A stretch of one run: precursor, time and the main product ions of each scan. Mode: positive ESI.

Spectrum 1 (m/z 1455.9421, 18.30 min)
strong (>30%): 495.3286 496.3319
medium (5-30%): 211.0939 433.2192 477.3185 497.3349 717.4538 718.4571 761.4797 762.4832 763.4858
weak (<5%): 281.1718 389.1927 477.2454 719.4601

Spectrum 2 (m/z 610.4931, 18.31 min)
strong (>30%): 114.0664 186.1235 610.4937
medium (5-30%): 187.1273 538.4360 539.4384
weak (<5%): 115.0701 185.0979

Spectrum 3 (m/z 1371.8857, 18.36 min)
strong (>30%): 495.3284 677.4222 717.4535
medium (5-30%): 211.0937 349.1615 393.1875 477.3182 496.3318 678.4255 718.4568
weak (<5%): 281.1717 389.1928 433.2191 899.5475

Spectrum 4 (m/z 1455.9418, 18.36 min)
strong (>30%): 495.3285 717.4538 761.4798
medium (5-30%): 211.0938 433.2191 496.3318 718.4568 762.4829
weak (<5%): 281.1718 389.1927 477.2445 477.3177

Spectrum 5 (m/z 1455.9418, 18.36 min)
strong (>30%): 495.3286 496.3318 761.4798
medium (5-30%): 211.0938 281.1718 433.2190 717.4538 718.4572 762.4831
weak (<5%): 389.1927 477.2451 477.3183 497.3350 763.4858

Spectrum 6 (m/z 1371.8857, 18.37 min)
strong (>30%): 495.3284 496.3317 677.4221 717.4534
medium (5-30%): 211.0938 281.1716 349.1615 393.1877 477.3184 678.4255 718.4567
weak (<5%): 389.1926 433.2188 481.3128 497.3345 719.4598

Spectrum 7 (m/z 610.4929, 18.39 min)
strong (>30%): 114.0664 186.1236 610.4940
medium (5-30%): 187.1272 538.4365 539.4385
weak (<5%): 140.0816 425.3778

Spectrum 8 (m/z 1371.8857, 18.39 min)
strong (>30%): 495.3285 496.3318 677.4223 717.4535
medium (5-30%): 211.0938 349.1615 389.1927 393.1876 477.3186 481.3132 497.3345 678.4257 718.4571 719.4598
weak (<5%): 167.0676 281.1719 433.2191 679.4291

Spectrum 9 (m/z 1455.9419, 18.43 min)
strong (>30%): 495.3287 496.3319
medium (5-30%): 211.0938 281.1720 433.2188 497.3354 717.4541 718.4578 761.4802 762.4835 763.4865
weak (<5%): 389.1925 477.2450 477.3186 719.4604

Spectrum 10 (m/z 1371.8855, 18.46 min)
strong (>30%): 495.3287 677.4229 717.4541
medium (5-30%): 211.0938 281.1717 433.2195 477.3206 481.3133 496.3322 678.4265 718.4575 1371.8889
weak (<5%): 349.1621 389.1930 393.1881 482.3156 699.4439 899.5480

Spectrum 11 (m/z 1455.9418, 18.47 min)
strong (>30%): 495.3289 717.4539 761.4800
medium (5-30%): 211.0942 433.2204 477.3191 496.3319 718.4575 762.4843
weak (<5%): 281.1724 389.1933 477.2453 983.6031

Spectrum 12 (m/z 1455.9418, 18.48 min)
strong (>30%): 495.3289
medium (5-30%): 211.0938 433.2190 477.3186 496.3322 717.4539 718.4564 761.4799 762.4828 763.4899
weak (<5%): 281.1715 389.1935 497.3363

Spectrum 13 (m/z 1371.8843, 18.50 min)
strong (>30%): 481.3133 495.3288 496.3326 677.4229 717.4542
medium (5-30%): 211.0939 281.1708 389.1935 433.2202 477.3234 482.3167 678.4262 691.4441 703.4384 718.4572 719.4596 899.5486
weak (<5%): 167.0676 393.1876 497.3353 699.4418 900.5485 1371.9022

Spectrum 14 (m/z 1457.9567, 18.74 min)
strong (>30%): 495.3289 717.4542 763.4957
medium (5-30%): 291.1563 435.2350 477.3188 479.2619 496.3323 718.4576 764.4991
weak (<5%): 211.0940 281.1720

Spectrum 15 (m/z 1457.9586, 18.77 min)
strong (>30%): 495.3289 496.3321
medium (5-30%): 291.1566 435.2351 477.3189 479.2613 497.3351 717.4541 718.4576 763.4957 764.4987
weak (<5%): 281.1715 719.4620

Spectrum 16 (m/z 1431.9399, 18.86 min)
strong (>30%): 495.3288 496.3322 513.3395 709.4494
medium (5-30%): 211.0942 497.3362 514.3428 673.4643 674.4684 710.4521 717.4537 718.4570 745.4855 746.4868
weak (<5%): 719.4628 735.4661 737.4807

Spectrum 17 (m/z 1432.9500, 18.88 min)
strong (>30%): 495.3288 496.3320 513.3396 514.3432 709.4489
medium (5-30%): 211.0938 497.3350 515.3454 673.4661 674.4683 710.4526 711.4558 717.4524 718.4576 745.4854 746.4882
weak (<5%): 719.4634 737.4758 747.4902

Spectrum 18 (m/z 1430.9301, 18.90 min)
strong (>30%): 495.3288 513.3397 709.4489
medium (5-30%): 211.0939 496.3322 514.3432 673.4645 674.4680 710.4532 717.4544 718.4568 745.4851 746.4872
weak (<5%): 735.4674

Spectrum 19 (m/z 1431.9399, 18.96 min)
strong (>30%): 495.3289 496.3322 513.3395 709.4489
medium (5-30%): 211.0939 497.3351 514.3427 673.4641 674.4677 710.4525 717.4542 718.4574 745.4851 746.4879

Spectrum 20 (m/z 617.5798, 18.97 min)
strong (>30%): 263.2479 617.5793
medium (5-30%): 57.0707 95.0165 207.1857 264.2511 265.2635 363.2830 459.4673 461.4828 559.4989 561.5143 599.5695 600.5720 601.5864
weak (<5%): 87.0449 460.4712

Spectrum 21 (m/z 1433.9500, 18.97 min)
strong (>30%): 495.3287 496.3321 513.3394 514.3427 709.4489
medium (5-30%): 211.0938 497.3351 515.3459 673.4642 674.4680 710.4526 711.4551 717.4548 718.4570 719.4592 745.4848 746.4882
weak (<5%): 675.4708 747.4902

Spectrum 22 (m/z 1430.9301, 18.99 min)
strong (>30%): 495.3285 513.3392
medium (5-30%): 211.0939 496.3318 514.3426 673.4637 674.4674 709.4485 710.4523 717.4534 718.4568 745.4849
weak (<5%): 497.3348 735.4637 746.4879

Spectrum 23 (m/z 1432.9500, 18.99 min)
strong (>30%): 495.3286 496.3318 513.3392 709.4487
medium (5-30%): 211.0938 497.3347 514.3424 673.4639 674.4673 710.4522 711.4556 717.4540 718.4570 719.4597 745.4847 746.4878
weak (<5%): 515.3447 675.4688

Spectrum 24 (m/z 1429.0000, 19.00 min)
strong (>30%): 495.3286 673.4641 717.4538
medium (5-30%): 107.0859 211.0939 223.1687 496.3320 674.4673 718.4571 735.4644
weak (<5%): 123.0806 345.2030 433.2187

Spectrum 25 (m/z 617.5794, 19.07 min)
strong (>30%): 263.2479 617.5792
medium (5-30%): 57.0706 95.0163 207.1855 264.2512 265.2636 363.2810 459.4668 461.4849 559.5026 561.5171 599.5690 600.5693 601.5842
weak (<5%): 615.5599

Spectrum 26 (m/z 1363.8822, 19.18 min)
strong (>30%): 495.3287 513.3395 651.4072 735.4648 736.4678
medium (5-30%): 323.1467 496.3326 514.3428 652.4102 717.4559 737.4695
weak (<5%): 211.0941 367.1730 477.3172

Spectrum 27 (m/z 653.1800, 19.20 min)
strong (>30%): 505.2596 564.2751 565.2779
medium (5-30%): 477.2280 491.2464 492.2488 493.2575 494.1527 495.1548 501.2281 502.2318 506.2628 507.2682 519.2300 520.1305 521.1361 522.1335 535.2325 536.2399 537.2469 538.2503 549.2493 551.2673 563.2275 566.2812 567.2873 594.1680
weak (<5%): 494.2591

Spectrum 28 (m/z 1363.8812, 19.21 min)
strong (>30%): 495.3286 513.3393 514.3427 651.4074 735.4645 736.4668
medium (5-30%): 323.1464 367.1721 496.3322 515.3450 652.4103 737.4707
weak (<5%): 211.0937 497.3355 653.4152 717.4538

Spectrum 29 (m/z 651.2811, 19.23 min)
strong (>30%): 505.2598 564.2747 565.2769
medium (5-30%): 477.2275 491.2466 492.2525 493.2569 501.2276 502.2315 506.2625 519.2305 520.1315 535.2332 536.2406 537.2473 549.2500 551.2671 563.2276 566.2830

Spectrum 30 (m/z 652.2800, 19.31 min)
strong (>30%): 493.2593 494.2631 537.2487 551.2649 564.2773 565.2808 566.2876 567.2911
medium (5-30%): 465.2280 477.2289 479.2437 491.2074 492.2603 501.2283 502.2358 503.2460 505.2614 506.2679 507.2735 519.2373 520.2462 536.2402 538.2533 547.2341 548.2391 552.2693 563.2286 593.2820

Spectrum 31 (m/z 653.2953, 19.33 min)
strong (>30%): 493.2596 494.2629 537.2491 538.2526 551.2657 565.2818 566.2883 567.2915
medium (5-30%): 465.2291 477.2273 479.2438 480.2466 491.2088 495.2665 501.2287 502.2350 503.2442 505.2554 519.2355 536.2417 539.2573 547.2341 548.2380 552.2679 564.2789 568.2959 593.2773
weak (<5%): 492.2523

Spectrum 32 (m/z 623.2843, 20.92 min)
strong (>30%): 114.0665 186.1237 545.2548 546.2580
medium (5-30%): 439.3930 440.3969 459.2149 485.2338 503.2458 517.2667 519.4304 535.2742 547.2623 573.2493 574.2529
weak (<5%): 513.2258 520.4334

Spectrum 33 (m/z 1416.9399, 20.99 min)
strong (>30%): 495.3285 496.3318 719.4661
medium (5-30%): 211.0939 247.1300 281.1719 391.2080 435.2342 477.3178 497.3345 717.4539 718.4570 720.4714 721.4751 1414.9407
weak (<5%): 389.1929

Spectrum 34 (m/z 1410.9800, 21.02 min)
strong (>30%): 495.3285 717.4537
medium (5-30%): 107.0858 211.0938 389.1928 433.2190 477.3181 496.3317 699.4434 718.4569
weak (<5%): 123.0805 503.2971

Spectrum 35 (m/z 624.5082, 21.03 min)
strong (>30%): 114.0665 186.1237 439.3932
medium (5-30%): 187.1269 440.3958 519.4311 520.4288 545.2543 546.2566
weak (<5%): 109.1016 115.0697 573.2493

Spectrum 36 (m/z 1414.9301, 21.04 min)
strong (>30%): 495.3283 496.3315 717.4533 719.4670
medium (5-30%): 211.0937 247.1300 389.1926 391.2080 435.2342 477.3176 497.3344 718.4567 720.4716
weak (<5%): 281.1716 433.2188

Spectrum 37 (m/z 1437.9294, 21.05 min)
strong (>30%): 495.3288 717.4543
medium (5-30%): 211.0937 389.1936 433.2194 477.3172 496.3323 718.4575 743.4697 744.4741
weak (<5%): 281.1718

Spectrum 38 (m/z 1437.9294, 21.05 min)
strong (>30%): 495.3288 496.3322 717.4539
medium (5-30%): 211.0941 389.1932 477.3185 718.4577 743.4702 744.4744 745.4807
weak (<5%): 281.1720 415.2092 497.3343

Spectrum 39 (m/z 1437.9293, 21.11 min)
strong (>30%): 495.3286 496.3320
medium (5-30%): 211.0939 281.1717 389.1930 477.3180 497.3350 717.4540 718.4572 743.4699 744.4727 745.4807
weak (<5%): 433.2195 719.4607

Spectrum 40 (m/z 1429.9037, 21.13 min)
strong (>30%): 495.3285 733.4331 735.4511
medium (5-30%): 496.3325 511.3009 513.3354 717.4561 718.4581 734.4372 736.4583 957.5797 958.5699 1205.7538 1429.9146
weak (<5%): 477.3172 719.4602 921.5291

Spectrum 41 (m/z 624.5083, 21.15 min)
strong (>30%): 114.0665 186.1236 439.3929 552.2725
medium (5-30%): 187.1271 440.3964 465.2274 479.2435 480.2505 493.2584 519.4314 520.4271 537.2476 551.2651 553.2766 565.2806 566.2849

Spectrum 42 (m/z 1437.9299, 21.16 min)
strong (>30%): 495.3284 496.3318
medium (5-30%): 211.0937 281.1715 433.2187 477.3178 497.3351 717.4536 718.4573 719.4597 743.4698 744.4724 745.4803
weak (<5%): 389.1926 746.4843

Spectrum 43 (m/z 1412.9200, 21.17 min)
strong (>30%): 495.3282 717.4531 719.4682
medium (5-30%): 211.0937 247.1299 391.2079 435.2344 477.3177 496.3314 718.4566 720.4719
weak (<5%): 281.1717 389.1923 433.2189 941.5936

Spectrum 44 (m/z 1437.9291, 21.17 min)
strong (>30%): 495.3284 717.4537
medium (5-30%): 211.0938 389.1927 477.3178 496.3317 718.4571 743.4692 744.4725
weak (<5%): 281.1718 415.2081 433.2194 745.4807

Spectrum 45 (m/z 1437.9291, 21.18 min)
strong (>30%): 495.3284 496.3317 717.4536
medium (5-30%): 211.0938 281.1717 389.1926 477.3181 718.4568 743.4692 744.4724 745.4799
weak (<5%): 433.2193 497.3350

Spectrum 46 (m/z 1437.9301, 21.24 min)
strong (>30%): 495.3285 496.3319 717.4538
medium (5-30%): 211.0939 389.1931 477.3181 497.3351 718.4569 743.4695 744.4728 745.4814
weak (<5%): 281.1716 433.2188 719.4600

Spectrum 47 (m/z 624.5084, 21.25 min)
strong (>30%): 114.0665 186.1237 439.3930
medium (5-30%): 187.1272 440.3969 520.4309 521.4307
weak (<5%): 115.0698 552.2745

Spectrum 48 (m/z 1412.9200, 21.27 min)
strong (>30%): 495.3286 717.4537
medium (5-30%): 247.1300 391.2083 435.2346 477.3179 496.3318 718.4572 719.4687 720.4727
weak (<5%): 211.0937 281.1721 389.1929 433.2194 941.5938

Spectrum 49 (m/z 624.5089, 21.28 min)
strong (>30%): 114.0665 186.1236 439.3930 519.4305
medium (5-30%): 187.1271 440.3964 520.4314 521.4354
weak (<5%): 109.0762 115.0700 578.5082

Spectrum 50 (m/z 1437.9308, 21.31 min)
strong (>30%): 495.3286 717.4539
medium (5-30%): 211.0938 389.1925 477.3188 496.3320 718.4566 743.4696 744.4731
weak (<5%): 281.1716 415.2081 433.2195

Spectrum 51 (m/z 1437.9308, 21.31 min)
strong (>30%): 495.3285 717.4542
medium (5-30%): 211.0936 389.1932 477.3181 496.3317 718.4572 743.4698 744.4732 745.4800
weak (<5%): 415.2083 433.2192 497.3348

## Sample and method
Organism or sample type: Theonella swinhoei
Mass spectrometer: Q Exactive
Preparation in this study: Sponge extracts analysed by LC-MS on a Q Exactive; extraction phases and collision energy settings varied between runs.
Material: sponge tissue
Title: Theonella swinhoei (white chemotype)
